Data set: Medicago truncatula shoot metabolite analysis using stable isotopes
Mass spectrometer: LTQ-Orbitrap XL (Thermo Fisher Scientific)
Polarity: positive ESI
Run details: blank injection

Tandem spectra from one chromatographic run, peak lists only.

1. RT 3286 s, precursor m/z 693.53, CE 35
315.07:0.15;
363.24:0.48;
364.45:0.17;
437.58:0.22;
465.54:0.19;
631.28:0.46;
634.70:0.20;
635.73:0.40;
647.63:0.18;
649.41:1.00;
663.34:0.25;
675.68:0.18;
676.67:0.28;
677.70:0.17

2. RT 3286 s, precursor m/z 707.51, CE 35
301.20:0.08;
376.78:0.06;
377.38:1.00;
378.40:0.23;
608.52:0.05;
623.60:0.07;
648.69:0.07;
663.42:0.10;
679.37:0.06;
689.60:0.49;
690.70:0.32;
691.63:0.43;
692.65:0.07;
707.65:0.08

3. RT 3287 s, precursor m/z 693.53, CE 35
576.36:0.30;
577.59:0.72;
578.57:0.32;
631.59:0.49;
632.49:0.25;
633.50:0.28;
647.41:0.26;
649.53:0.32;
657.25:0.27;
673.63:0.59;
674.39:0.92;
675.34:1.00;
677.65:0.43;
691.73:0.46

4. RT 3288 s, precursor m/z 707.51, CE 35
377.31:1.00;
378.34:0.14;
447.57:0.08;
479.47:0.07;
507.43:0.08;
575.57:0.10;
579.58:0.08;
633.54:0.12;
647.47:0.09;
649.71:0.13;
661.69:0.09;
688.79:0.13;
689.62:0.80;
690.60:0.11

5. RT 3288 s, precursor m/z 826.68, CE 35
433.46:0.14;
551.41:0.17;
560.49:0.13;
615.38:0.12;
654.62:0.10;
720.69:0.12;
763.44:1.00;
768.72:0.31;
778.83:0.09;
781.30:0.17;
792.32:0.12;
797.68:0.16;
808.81:0.13;
809.80:0.10

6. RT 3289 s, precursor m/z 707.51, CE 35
327.27:0.06;
377.39:0.19;
378.29:0.17;
379.29:0.13;
481.60:0.06;
525.66:0.08;
567.42:0.08;
581.68:0.06;
591.41:0.05;
597.50:0.15;
611.42:0.10;
690.99:0.23;
691.62:1.00;
692.62:0.18

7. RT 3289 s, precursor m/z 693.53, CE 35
327.30:0.27;
363.48:0.38;
364.47:0.56;
365.27:0.52;
393.33:0.30;
521.32:0.28;
580.42:0.26;
631.28:0.45;
634.49:0.42;
649.34:0.80;
663.43:0.31;
675.63:1.00;
676.68:0.56;
677.70:0.83

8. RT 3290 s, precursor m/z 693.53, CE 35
363.30:0.32;
437.63:0.30;
463.73:0.33;
576.32:0.28;
577.53:0.45;
618.64:0.28;
631.52:0.56;
633.69:0.51;
649.30:0.53;
673.52:0.56;
674.72:1.00;
675.39:0.89;
676.54:0.76;
677.63:0.35

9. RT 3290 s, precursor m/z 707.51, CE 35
377.38:1.00;
378.30:0.25;
463.37:0.10;
575.51:0.08;
577.22:0.09;
647.52:0.13;
649.29:0.07;
661.46:0.10;
663.48:0.09;
665.76:0.07;
675.67:0.07;
688.66:0.19;
689.61:0.59;
690.54:0.27

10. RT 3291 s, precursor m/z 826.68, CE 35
271.35:0.10;
363.38:0.15;
516.04:0.12;
552.04:0.14;
651.55:0.11;
667.54:0.10;
693.80:0.09;
710.58:0.10;
741.56:0.71;
763.37:1.00;
767.55:0.10;
781.67:0.10;
791.63:0.10;
808.53:0.46

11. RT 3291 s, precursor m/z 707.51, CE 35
303.33:0.08;
377.25:0.09;
378.27:0.17;
379.39:0.19;
481.66:0.05;
581.35:0.07;
597.72:0.07;
611.44:0.09;
635.10:0.05;
649.45:0.06;
663.36:0.05;
690.57:0.14;
691.61:1.00;
692.70:0.19

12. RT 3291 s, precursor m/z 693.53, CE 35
331.11:0.30;
363.40:0.70;
437.26:0.18;
439.68:0.18;
566.50:0.18;
596.70:0.41;
609.49:0.60;
627.51:0.24;
631.18:0.25;
635.88:0.26;
649.26:1.00;
675.66:0.88;
676.78:0.99;
693.75:0.18

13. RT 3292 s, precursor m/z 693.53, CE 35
576.22:0.35;
577.40:0.74;
631.52:0.48;
633.58:0.47;
634.66:0.23;
645.49:0.26;
647.80:0.24;
649.47:0.34;
656.81:0.25;
673.54:0.66;
674.48:0.73;
675.36:1.00;
676.52:0.62;
691.54:0.38

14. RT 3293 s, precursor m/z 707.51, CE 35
377.28:0.96;
378.47:0.12;
463.37:0.16;
465.43:0.08;
577.43:0.08;
591.53:0.07;
593.69:0.10;
633.70:0.10;
634.89:0.08;
647.52:0.16;
661.55:0.15;
663.94:0.07;
689.47:1.00;
690.39:0.14

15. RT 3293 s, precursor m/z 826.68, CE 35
342.11:0.22;
440.31:0.22;
515.26:0.17;
530.61:0.16;
598.30:0.26;
651.70:0.21;
741.43:0.95;
752.35:0.21;
763.35:1.00;
763.97:0.30;
766.18:0.16;
780.12:0.19;
808.66:0.40;
809.62:0.23

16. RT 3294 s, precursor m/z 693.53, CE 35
327.42:0.25;
363.36:1.00;
364.51:0.24;
396.79:0.13;
542.11:0.16;
593.21:0.16;
609.62:0.31;
620.58:0.13;
649.30:0.77;
651.48:0.18;
652.65:0.22;
663.48:0.18;
675.66:0.53;
676.47:0.32

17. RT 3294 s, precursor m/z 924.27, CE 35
267.07:0.30;
355.22:0.24;
371.07:0.38;
429.08:1.00;
431.06:0.21;
550.80:0.21;
668.41:0.15;
735.58:0.21;
838.42:0.22;
839.18:0.24;
865.64:0.15;
888.60:0.69;
906.06:0.45;
923.90:0.20

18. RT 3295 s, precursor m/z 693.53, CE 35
437.39:0.23;
576.67:0.35;
577.54:0.45;
578.55:0.21;
631.39:0.28;
632.36:0.22;
633.35:0.23;
645.64:0.29;
673.48:0.63;
674.73:0.93;
675.60:1.00;
676.68:0.26;
677.68:0.23;
691.58:0.34

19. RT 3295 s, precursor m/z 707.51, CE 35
377.30:1.00;
477.45:0.08;
505.60:0.10;
537.73:0.07;
580.01:0.06;
633.57:0.07;
635.58:0.08;
647.51:0.10;
649.68:0.06;
675.50:0.09;
679.17:0.07;
688.84:0.11;
689.61:0.67;
690.57:0.20

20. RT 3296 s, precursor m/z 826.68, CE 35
437.44:0.07;
477.69:0.16;
478.61:0.16;
570.84:0.25;
706.66:0.10;
738.89:0.09;
741.55:0.77;
763.56:1.00;
767.94:0.17;
768.80:0.14;
769.85:0.14;
783.06:0.10;
808.49:0.24;
809.61:0.17

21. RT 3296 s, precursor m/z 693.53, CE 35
363.41:0.52;
466.58:0.65;
578.32:0.30;
609.53:0.58;
617.68:0.29;
636.73:0.30;
645.44:0.40;
649.11:1.00;
649.75:0.54;
659.31:0.36;
663.35:0.53;
675.67:0.92;
676.69:0.92;
677.51:0.86

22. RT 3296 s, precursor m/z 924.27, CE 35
341.22:0.18;
355.13:0.74;
370.53:0.16;
429.05:1.00;
445.23:0.54;
497.08:0.15;
503.06:0.18;
560.40:0.17;
665.68:0.17;
737.47:0.16;
838.30:0.24;
865.79:0.23;
877.72:0.41;
888.47:0.60

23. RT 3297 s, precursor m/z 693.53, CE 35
437.38:0.25;
465.32:0.31;
577.49:0.72;
578.59:0.28;
631.67:0.30;
633.25:0.28;
649.35:0.43;
657.22:0.54;
663.49:0.26;
673.81:0.72;
674.79:1.00;
675.64:0.82;
677.66:0.25;
691.49:0.32

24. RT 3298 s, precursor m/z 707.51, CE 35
355.38:0.08;
377.31:1.00;
378.43:0.12;
507.23:0.09;
577.53:0.10;
589.69:0.11;
591.45:0.07;
595.69:0.08;
619.51:0.08;
647.27:0.09;
661.51:0.11;
688.52:0.13;
689.45:0.80;
690.58:0.26

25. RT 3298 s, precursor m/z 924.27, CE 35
281.29:0.19;
341.16:0.37;
355.07:0.29;
429.03:0.87;
444.74:0.21;
574.94:0.19;
614.71:0.18;
722.38:0.23;
783.50:0.20;
820.04:0.25;
863.26:0.19;
877.58:0.21;
887.91:0.26;
888.82:1.00

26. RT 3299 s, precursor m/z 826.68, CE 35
335.51:0.12;
349.03:0.19;
454.45:0.13;
490.96:0.19;
550.53:0.13;
680.82:0.15;
691.41:0.16;
741.58:0.42;
763.35:1.00;
765.68:0.15;
767.36:0.29;
791.84:0.20;
808.56:0.14;
809.48:0.48

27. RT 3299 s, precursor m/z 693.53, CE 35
324.36:0.36;
363.41:0.93;
367.46:0.33;
437.47:0.45;
504.59:0.37;
519.55:0.35;
579.67:0.35;
596.58:0.95;
633.82:0.56;
648.60:0.39;
649.56:0.47;
663.24:0.51;
675.72:0.89;
677.77:1.00

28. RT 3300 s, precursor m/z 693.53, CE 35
363.39:0.66;
465.41:0.26;
577.44:0.46;
595.75:0.27;
629.02:0.31;
633.68:0.38;
639.81:0.29;
649.31:0.34;
673.81:0.73;
674.59:0.64;
675.41:1.00;
676.40:0.30;
677.53:0.42;
691.44:0.31

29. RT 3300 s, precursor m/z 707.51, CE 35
334.11:0.06;
376.74:0.18;
377.44:1.00;
378.37:0.16;
477.62:0.07;
573.43:0.09;
595.36:0.06;
603.92:0.07;
647.45:0.09;
649.64:0.06;
661.42:0.12;
688.68:0.11;
689.67:0.52;
690.58:0.31

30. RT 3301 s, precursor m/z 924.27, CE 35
281.28:0.19;
341.15:0.30;
355.35:0.29;
370.64:0.19;
371.33:0.16;
429.14:1.00;
444.28:0.16;
444.96:0.17;
489.85:0.14;
505.41:0.18;
560.89:0.15;
888.20:0.59;
888.89:0.58;
905.41:0.36

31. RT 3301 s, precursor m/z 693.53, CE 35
283.38:0.18;
325.42:0.21;
349.55:0.17;
364.51:0.17;
466.60:0.21;
506.40:0.20;
579.60:0.18;
607.31:0.28;
648.87:0.49;
649.66:0.29;
663.36:0.80;
675.65:0.25;
677.03:1.00;
693.73:0.25

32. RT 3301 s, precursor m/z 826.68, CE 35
317.45:0.09;
332.06:0.10;
412.53:0.07;
446.65:0.07;
513.61:0.09;
536.67:0.08;
595.55:0.07;
711.93:0.13;
741.55:0.40;
748.29:0.08;
763.56:1.00;
780.85:0.09;
808.87:0.31;
809.85:0.26

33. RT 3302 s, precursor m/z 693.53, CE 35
463.51:0.25;
575.37:0.22;
576.67:0.36;
577.48:0.39;
578.52:0.21;
595.63:0.27;
617.51:0.23;
633.53:0.31;
673.52:0.37;
674.29:0.35;
675.09:1.00;
675.75:0.36;
676.74:0.26;
677.69:0.29

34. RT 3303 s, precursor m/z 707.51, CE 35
377.25:1.00;
378.17:0.09;
447.72:0.08;
463.49:0.07;
477.56:0.11;
478.74:0.09;
507.66:0.10;
618.70:0.06;
633.42:0.08;
647.58:0.16;
661.58:0.21;
688.88:0.21;
689.57:0.90;
690.62:0.17

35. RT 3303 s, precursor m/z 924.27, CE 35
341.12:0.10;
355.30:0.37;
371.16:0.21;
429.09:1.00;
500.11:0.10;
591.26:0.11;
645.24:0.09;
667.40:0.15;
838.58:0.18;
878.12:0.19;
888.40:0.50;
889.09:0.12;
905.78:0.10;
906.75:0.12

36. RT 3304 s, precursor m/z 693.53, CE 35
327.28:0.32;
363.30:0.34;
462.31:0.16;
466.44:0.32;
489.30:0.23;
521.36:0.16;
573.28:0.18;
609.54:0.37;
649.36:0.40;
663.35:0.38;
675.44:0.45;
676.51:1.00;
677.50:0.35;
679.68:0.17

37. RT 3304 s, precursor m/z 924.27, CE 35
341.06:0.36;
355.20:0.47;
428.87:0.81;
430.04:0.46;
627.38:0.35;
651.02:0.29;
839.68:0.29;
840.33:1.00;
851.55:0.36;
857.33:0.29;
888.37:0.42;
889.14:0.42;
889.92:0.71;
907.64:0.77

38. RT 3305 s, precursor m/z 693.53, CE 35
437.40:0.26;
463.53:0.35;
491.55:0.24;
563.28:0.20;
576.54:0.22;
577.61:0.76;
578.65:0.20;
595.50:0.30;
633.67:0.25;
673.86:0.69;
674.51:0.39;
675.36:1.00;
676.21:0.32;
677.37:0.27

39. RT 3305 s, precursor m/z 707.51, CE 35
301.49:0.14;
377.28:1.00;
378.35:0.17;
437.12:0.10;
533.62:0.09;
575.63:0.14;
605.70:0.10;
633.33:0.14;
635.52:0.10;
646.92:0.09;
647.60:0.12;
661.40:0.26;
673.77:0.09;
689.49:0.94

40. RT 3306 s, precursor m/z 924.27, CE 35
325.08:0.15;
341.25:0.14;
355.23:0.37;
370.99:0.26;
429.13:0.62;
502.75:0.12;
667.42:0.17;
668.51:0.19;
687.00:0.12;
838.54:0.16;
877.32:0.17;
887.39:0.16;
888.54:1.00;
905.73:0.23

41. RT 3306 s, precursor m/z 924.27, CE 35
341.02:0.24;
355.13:0.27;
356.17:0.24;
429.05:0.60;
429.93:0.36;
599.82:0.15;
793.53:0.15;
825.64:0.17;
864.41:0.18;
867.65:0.23;
879.68:0.49;
888.60:0.41;
889.52:1.00;
907.21:0.19

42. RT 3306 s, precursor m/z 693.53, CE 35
289.21:0.21;
363.55:0.58;
399.05:0.27;
406.39:0.22;
465.34:0.28;
466.41:0.25;
476.25:0.24;
588.49:0.28;
609.70:0.24;
649.35:0.86;
663.40:0.68;
675.71:0.37;
676.81:1.00;
677.76:0.39

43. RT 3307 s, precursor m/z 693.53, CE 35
463.52:0.25;
576.50:0.33;
577.59:0.68;
578.59:0.33;
595.49:0.29;
631.54:0.48;
633.53:0.29;
657.49:0.33;
673.51:0.36;
674.27:0.75;
675.30:1.00;
676.15:0.22;
677.19:0.29;
678.01:0.22

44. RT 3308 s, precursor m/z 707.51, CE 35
377.33:1.00;
378.40:0.08;
435.51:0.07;
439.48:0.09;
505.31:0.08;
587.20:0.08;
595.81:0.07;
633.55:0.21;
647.58:0.12;
661.69:0.16;
665.37:0.07;
688.96:0.18;
689.64:0.75;
690.61:0.23

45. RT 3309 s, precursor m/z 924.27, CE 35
281.14:0.40;
325.28:0.13;
341.16:0.22;
355.23:0.59;
371.02:0.17;
429.14:1.00;
444.81:0.22;
838.35:0.36;
839.41:0.14;
866.01:0.22;
867.12:0.16;
879.63:0.14;
888.22:0.59;
905.83:0.14

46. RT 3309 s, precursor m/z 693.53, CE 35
335.32:0.21;
363.37:0.60;
367.31:0.18;
408.64:0.20;
416.28:0.16;
422.98:0.15;
521.19:0.18;
609.26:0.23;
649.51:0.52;
663.24:1.00;
667.72:0.14;
675.64:0.27;
676.59:0.20;
677.39:0.23

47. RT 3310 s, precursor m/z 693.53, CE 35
363.38:0.57;
463.49:0.34;
521.61:0.27;
529.32:0.33;
563.50:0.26;
589.54:0.25;
595.53:0.96;
619.50:0.34;
632.85:0.48;
633.66:0.52;
635.68:0.38;
647.56:0.27;
674.54:0.48;
675.56:1.00

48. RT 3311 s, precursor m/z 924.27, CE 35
325.14:0.16;
341.09:0.20;
343.44:0.17;
355.31:0.41;
429.04:0.99;
445.03:0.48;
502.97:0.21;
667.76:0.16;
838.42:0.24;
849.47:0.18;
863.74:0.30;
888.48:1.00;
905.64:0.27;
906.77:0.23

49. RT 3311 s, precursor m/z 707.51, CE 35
377.32:1.00;
378.40:0.09;
421.35:0.09;
507.39:0.10;
575.23:0.10;
577.61:0.09;
619.54:0.12;
633.32:0.18;
635.75:0.09;
647.74:0.08;
663.66:0.09;
688.66:0.25;
689.50:0.90;
690.56:0.32

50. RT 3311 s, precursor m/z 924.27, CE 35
341.04:0.24;
355.12:0.43;
356.06:0.34;
428.84:0.47;
430.08:0.58;
682.28:0.27;
725.72:0.21;
755.38:0.36;
836.05:0.35;
839.61:0.22;
879.63:0.22;
889.82:1.00;
897.78:0.24;
906.91:0.48

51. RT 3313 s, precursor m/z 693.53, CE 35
363.38:0.51;
377.41:0.27;
464.57:0.32;
465.60:0.50;
487.23:0.50;
501.21:0.29;
589.42:0.31;
595.66:0.73;
617.11:0.28;
631.69:0.31;
633.47:0.64;
647.39:0.32;
674.67:0.98;
675.69:1.00

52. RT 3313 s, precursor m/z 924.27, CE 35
267.04:0.14;
355.08:0.78;
370.89:0.24;
429.07:1.00;
445.05:0.25;
503.36:0.22;
667.71:0.32;
782.60:0.15;
838.31:0.28;
881.29:0.13;
888.22:0.24;
888.83:0.40;
895.72:0.21;
905.84:0.17

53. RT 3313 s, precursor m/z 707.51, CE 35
377.36:1.00;
378.57:0.09;
423.53:0.09;
507.49:0.12;
575.20:0.09;
577.56:0.09;
603.76:0.09;
647.57:0.11;
649.38:0.12;
671.37:0.16;
679.52:0.08;
688.88:0.22;
689.65:0.74;
690.72:0.19

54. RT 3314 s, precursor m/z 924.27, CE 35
341.38:0.27;
342.26:0.19;
355.15:0.47;
356.02:0.20;
371.07:0.24;
429.11:1.00;
755.52:0.20;
839.80:0.32;
865.25:0.32;
867.74:0.29;
889.21:0.55;
889.88:0.59;
907.05:0.24;
908.00:0.41

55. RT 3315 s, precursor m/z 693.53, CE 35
363.34:0.51;
437.47:0.37;
449.40:0.29;
463.56:0.30;
465.51:0.24;
521.38:0.24;
591.69:0.45;
595.38:0.61;
619.13:0.55;
633.35:0.54;
635.69:0.24;
674.82:1.00;
675.69:0.72;
677.49:0.27

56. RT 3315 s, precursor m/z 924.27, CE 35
281.06:0.11;
325.20:0.14;
341.21:0.13;
355.29:0.26;
429.11:1.00;
502.86:0.09;
519.21:0.10;
533.72:0.15;
643.54:0.10;
659.67:0.10;
724.84:0.12;
838.77:0.29;
888.33:0.82;
889.06:0.19

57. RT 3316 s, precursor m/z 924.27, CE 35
281.18:0.29;
341.05:0.26;
355.12:0.38;
356.12:0.21;
429.23:1.00;
430.23:0.82;
783.48:0.29;
839.57:0.23;
840.45:0.58;
865.42:0.21;
889.27:0.41;
889.97:0.58;
906.72:0.25;
908.01:0.23

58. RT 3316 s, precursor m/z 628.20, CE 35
207.07:0.11;
223.04:0.39;
266.94:0.13;
341.19:0.16;
353.29:0.11;
355.12:0.86;
371.07:1.00;
381.37:0.10;
428.99:0.26;
444.97:0.51;
529.46:0.15;
592.74:0.44;
609.57:0.68;
610.49:0.35

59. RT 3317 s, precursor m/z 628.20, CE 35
207.14:0.17;
223.14:0.43;
267.17:0.18;
284.82:0.08;
355.25:0.56;
370.97:1.00;
429.32:0.05;
445.02:0.45;
515.48:0.17;
529.59:0.06;
567.61:0.06;
592.82:0.30;
609.47:0.45;
610.71:0.28

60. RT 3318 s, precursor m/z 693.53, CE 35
363.25:0.43;
445.38:0.35;
449.31:0.28;
457.47:0.29;
463.36:0.53;
573.15:0.32;
589.50:0.36;
591.45:0.30;
593.48:0.27;
595.61:0.89;
619.18:0.29;
633.54:0.97;
674.95:0.35;
675.59:1.00

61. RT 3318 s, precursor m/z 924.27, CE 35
267.22:0.14;
341.13:0.38;
355.18:0.25;
370.76:0.30;
428.95:0.88;
445.06:0.15;
559.73:0.16;
667.87:0.19;
793.03:0.15;
838.64:0.15;
865.85:0.19;
878.38:0.15;
888.21:1.00;
888.87:0.25

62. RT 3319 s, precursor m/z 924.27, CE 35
341.13:0.27;
341.82:0.19;
355.17:0.56;
356.23:0.61;
371.20:0.24;
429.06:0.81;
430.19:0.87;
629.61:0.20;
755.47:0.22;
840.26:0.50;
889.00:0.81;
889.80:1.00;
906.81:0.41;
907.73:0.19

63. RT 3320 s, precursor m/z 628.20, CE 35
207.07:0.14;
223.10:0.31;
240.63:0.06;
267.17:0.12;
341.09:0.07;
355.18:0.48;
371.02:1.00;
429.10:0.06;
445.07:0.45;
591.74:0.06;
592.84:0.33;
609.48:0.27;
610.43:0.18;
611.35:0.07

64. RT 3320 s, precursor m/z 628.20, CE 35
207.10:0.16;
223.08:0.51;
224.27:0.19;
355.08:0.28;
356.21:0.37;
370.97:0.55;
372.14:0.88;
445.53:0.24;
446.19:0.26;
571.71:0.20;
593.68:1.00;
597.19:0.16;
610.63:0.48;
611.40:0.69

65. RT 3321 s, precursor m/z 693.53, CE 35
255.23:0.21;
363.42:1.00;
437.49:0.34;
465.32:0.48;
577.49:0.35;
595.55:0.53;
601.66:0.28;
605.43:0.34;
619.29:0.28;
633.04:0.58;
647.60:0.39;
649.83:0.47;
674.58:0.53;
675.56:0.70

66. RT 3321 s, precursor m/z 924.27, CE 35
281.22:0.09;
341.18:0.26;
355.03:0.41;
370.94:0.33;
429.05:1.00;
444.98:0.26;
502.80:0.14;
621.32:0.08;
650.50:0.11;
775.95:0.08;
888.56:0.69;
889.38:0.08;
893.52:0.09;
905.82:0.14

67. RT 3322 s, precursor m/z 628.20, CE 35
207.19:0.14;
223.09:0.36;
225.02:0.04;
240.69:0.05;
267.16:0.04;
296.95:0.04;
355.12:0.36;
371.04:1.00;
388.84:0.04;
429.17:0.03;
444.98:0.40;
592.78:0.35;
609.40:0.06;
610.38:0.06

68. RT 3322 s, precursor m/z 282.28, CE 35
95.07:0.04;
97.11:0.05;
109.15:0.04;
121.19:0.04;
134.07:0.04;
135.10:0.06;
149.24:0.08;
163.25:0.08;
177.29:0.07;
191.25:0.04;
226.37:0.05;
247.32:0.89;
265.25:1.00;
266.08:0.05

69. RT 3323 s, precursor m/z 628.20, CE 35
223.13:0.39;
224.03:0.17;
355.11:0.40;
356.12:0.17;
365.47:0.16;
371.11:0.59;
372.07:0.69;
445.91:0.60;
569.37:0.21;
571.56:0.28;
583.51:0.20;
593.69:1.00;
610.71:0.78;
611.56:0.60

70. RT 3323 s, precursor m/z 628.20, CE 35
207.23:0.22;
225.23:0.39;
355.17:0.35;
357.14:0.43;
371.15:0.62;
372.17:0.37;
373.07:1.00;
446.67:0.44;
517.55:0.24;
572.67:0.25;
585.23:0.28;
594.80:0.55;
611.55:0.72;
612.45:0.50

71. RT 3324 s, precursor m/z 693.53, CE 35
363.29:1.00;
421.16:0.20;
437.38:0.34;
469.80:0.20;
505.64:0.26;
543.55:0.18;
579.48:0.18;
589.60:0.19;
595.44:0.46;
605.27:0.23;
633.43:0.49;
635.45:0.17;
647.40:0.18;
675.70:0.61

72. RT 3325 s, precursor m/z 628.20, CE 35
191.14:0.03;
207.10:0.16;
223.06:0.35;
225.06:0.04;
240.75:0.05;
267.07:0.05;
355.15:0.31;
370.97:1.00;
388.74:0.04;
429.12:0.05;
444.99:0.39;
592.19:0.04;
592.88:0.31;
610.24:0.07

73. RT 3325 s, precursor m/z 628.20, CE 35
208.21:0.16;
223.12:0.45;
225.04:0.15;
267.25:0.14;
356.15:0.41;
370.97:0.52;
372.01:0.90;
446.15:0.46;
555.47:0.23;
569.48:0.20;
571.55:0.37;
593.68:1.00;
610.83:0.55;
611.55:0.77

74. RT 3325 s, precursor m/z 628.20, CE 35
225.06:0.14;
357.19:0.19;
370.96:0.43;
371.95:0.28;
373.16:1.00;
430.87:0.18;
446.98:0.24;
517.39:0.16;
555.77:0.13;
571.64:0.28;
585.41:0.20;
594.54:0.32;
611.39:0.41;
612.52:0.81

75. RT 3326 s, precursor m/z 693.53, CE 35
363.32:0.55;
437.29:0.38;
464.45:0.26;
465.39:0.32;
501.54:0.37;
505.33:0.42;
563.50:0.34;
573.70:0.45;
595.38:0.53;
599.19:0.27;
605.47:0.36;
619.36:0.36;
633.49:0.37;
675.62:1.00

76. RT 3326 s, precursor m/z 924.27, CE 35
281.20:0.13;
309.07:0.09;
325.23:0.12;
341.15:0.19;
355.19:0.34;
371.02:0.26;
429.09:1.00;
444.96:0.23;
519.05:0.11;
661.47:0.09;
818.29:0.12;
838.47:0.10;
888.61:0.99;
906.52:0.12

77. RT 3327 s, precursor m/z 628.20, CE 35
191.08:0.04;
207.10:0.15;
223.05:0.36;
225.06:0.05;
240.72:0.05;
267.07:0.05;
297.10:0.05;
355.13:0.32;
371.00:1.00;
444.97:0.36;
592.73:0.35;
608.61:0.05;
609.62:0.04;
610.35:0.06

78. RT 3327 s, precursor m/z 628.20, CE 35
223.11:0.45;
351.18:0.20;
355.16:0.40;
356.05:0.50;
370.92:0.37;
372.05:1.00;
383.41:0.21;
446.02:0.49;
541.45:0.25;
555.25:0.33;
585.73:0.18;
593.68:0.68;
610.59:0.99;
611.47:0.92

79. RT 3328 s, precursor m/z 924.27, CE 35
267.07:0.08;
281.21:0.16;
325.14:0.07;
341.00:0.17;
355.11:0.24;
370.92:0.11;
429.13:0.71;
445.13:0.16;
503.16:0.12;
617.17:0.06;
765.87:0.07;
838.15:0.06;
888.49:1.00;
905.88:0.06

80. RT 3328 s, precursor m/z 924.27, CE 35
341.10:0.29;
342.05:0.19;
355.16:0.67;
371.14:0.29;
428.97:0.89;
430.14:0.65;
503.29:0.19;
518.04:0.17;
668.24:0.18;
724.78:0.17;
839.61:0.20;
840.44:0.19;
888.83:1.00;
889.72:0.98

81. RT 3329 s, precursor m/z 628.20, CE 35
223.11:0.75;
357.28:0.30;
370.97:0.31;
372.04:0.45;
373.13:0.99;
445.04:0.26;
446.91:0.34;
499.45:0.31;
571.73:0.62;
585.48:0.50;
594.24:0.32;
594.91:0.26;
611.48:1.00;
612.63:0.68

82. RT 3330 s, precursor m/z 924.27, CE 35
267.14:0.05;
281.19:0.11;
325.17:0.11;
341.12:0.21;
355.12:0.45;
371.09:0.23;
429.07:1.00;
444.98:0.20;
502.90:0.11;
518.86:0.07;
576.77:0.04;
650.54:0.07;
887.78:0.11;
888.59:0.71

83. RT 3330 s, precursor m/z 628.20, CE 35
207.13:0.22;
223.12:0.29;
224.98:0.06;
266.99:0.11;
297.24:0.09;
355.28:0.30;
371.10:1.00;
388.92:0.09;
429.12:0.06;
445.17:0.26;
529.56:0.06;
592.72:0.33;
609.51:0.47;
610.46:0.23

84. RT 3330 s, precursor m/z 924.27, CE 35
281.11:0.12;
341.10:0.30;
355.21:0.53;
356.20:0.20;
370.72:0.09;
372.00:0.10;
428.97:1.00;
430.11:0.42;
444.73:0.21;
725.72:0.10;
839.82:0.16;
888.58:0.92;
889.73:0.73;
907.91:0.13

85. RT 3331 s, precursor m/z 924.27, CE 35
325.12:0.09;
341.13:0.09;
355.26:0.20;
356.13:0.08;
357.31:0.07;
372.26:0.07;
429.14:0.37;
430.19:0.29;
431.10:0.25;
765.65:0.07;
840.43:0.18;
889.53:0.65;
890.49:1.00;
907.61:0.10

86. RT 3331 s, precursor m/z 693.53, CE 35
311.22:0.53;
341.50:0.40;
351.60:0.46;
357.36:0.30;
363.27:1.00;
577.70:0.39;
595.59:0.49;
605.50:0.47;
619.20:0.29;
633.78:0.62;
647.43:0.44;
674.69:0.87;
675.77:0.89;
676.68:0.42

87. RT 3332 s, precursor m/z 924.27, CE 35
267.09:0.07;
281.25:0.11;
325.12:0.10;
341.05:0.21;
355.21:0.61;
371.03:0.25;
428.97:1.00;
444.99:0.25;
502.92:0.11;
518.83:0.08;
576.69:0.04;
650.57:0.08;
887.86:0.09;
888.66:0.75

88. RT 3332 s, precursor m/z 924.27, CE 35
281.23:0.34;
341.13:0.32;
355.08:0.47;
356.14:0.21;
370.90:0.16;
429.19:0.88;
430.13:0.40;
445.23:0.29;
446.02:0.17;
502.93:0.21;
888.22:0.39;
889.07:1.00;
889.73:0.83;
906.60:0.30

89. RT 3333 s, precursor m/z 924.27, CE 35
341.21:0.12;
355.13:0.37;
356.24:0.21;
357.18:0.21;
371.16:0.12;
428.97:0.30;
429.94:0.41;
430.73:0.15;
431.36:0.17;
447.19:0.16;
840.26:0.29;
841.28:0.15;
889.35:0.81;
890.35:1.00

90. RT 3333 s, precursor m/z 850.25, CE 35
266.98:0.17;
281.19:0.29;
341.12:0.16;
355.15:1.00;
371.05:0.19;
429.13:0.23;
445.02:0.29;
482.49:0.16;
483.54:0.34;
502.87:0.27;
781.53:0.17;
814.00:0.35;
814.81:0.86;
831.58:0.25

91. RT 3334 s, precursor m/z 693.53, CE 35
363.28:0.63;
433.76:0.41;
437.36:0.35;
449.50:0.26;
463.45:0.27;
464.77:0.26;
465.71:0.28;
505.59:0.29;
563.45:0.40;
595.61:0.88;
633.33:0.62;
674.61:0.82;
675.51:1.00;
677.59:0.30
